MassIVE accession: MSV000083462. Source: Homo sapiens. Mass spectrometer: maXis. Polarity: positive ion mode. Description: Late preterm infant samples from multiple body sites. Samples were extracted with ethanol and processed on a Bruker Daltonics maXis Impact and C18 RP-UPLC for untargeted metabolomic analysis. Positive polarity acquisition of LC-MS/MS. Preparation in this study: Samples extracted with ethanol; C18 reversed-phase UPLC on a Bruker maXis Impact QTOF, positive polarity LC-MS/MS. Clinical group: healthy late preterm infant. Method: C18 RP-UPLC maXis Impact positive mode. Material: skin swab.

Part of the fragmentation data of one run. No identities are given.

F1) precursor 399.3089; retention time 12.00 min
mz,intensity
115.9654,7
116.9701,12
133.9739,12
177.9782,8
397.2906,8
399.3078,100

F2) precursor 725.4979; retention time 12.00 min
mz,intensity
175.1317,3
351.2231,3
371.2396,4
380.2486,4
389.2583,3
409.2623,7
438.2827,12
438.7884,5
447.2928,5
467.3076,7
467.8080,3
496.3271,8
497.3304,3
525.3461,5
612.9179,3
679.4590,5
725.4973,100

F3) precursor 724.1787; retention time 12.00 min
mz,intensity
117.0923,68
313.2014,44
390.2474,44
409.2623,84
438.2884,54
447.2899,65
467.3105,95
467.8136,100
496.3264,59
505.3328,60
525.3478,63
583.4129,43
621.4212,49
679.4661,70

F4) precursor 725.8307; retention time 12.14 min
mz,intensity
117.0942,1
157.1187,1
186.1272,1
233.1725,1
313.1964,1
371.2387,1
380.2455,1
389.2467,1
409.2660,2
409.7681,1
438.2842,2
438.7883,1
447.2874,1
467.3097,2
467.8096,1
496.3304,2
505.3372,1
525.3485,1
525.8561,1
554.3702,1
563.3798,1
583.3922,1
621.4194,1
679.4554,1
723.9897,1
725.8293,100

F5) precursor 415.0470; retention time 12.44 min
mz,intensity
105.0336,27
106.0363,4
149.0592,100
150.0619,9
150.9842,10
176.9988,3
194.9756,4
195.0088,8
212.9826,12
230.9934,5
238.9991,15
240.0038,4
265.0157,6
283.0253,26
284.0294,4

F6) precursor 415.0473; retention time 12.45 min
mz,intensity
105.0333,27
149.0596,100
150.0627,14
150.9843,11
168.9934,3
176.9981,3
195.0118,9
212.9846,13
220.9874,3
230.9942,4
238.9998,21
257.0092,4
265.0134,8
283.0257,23
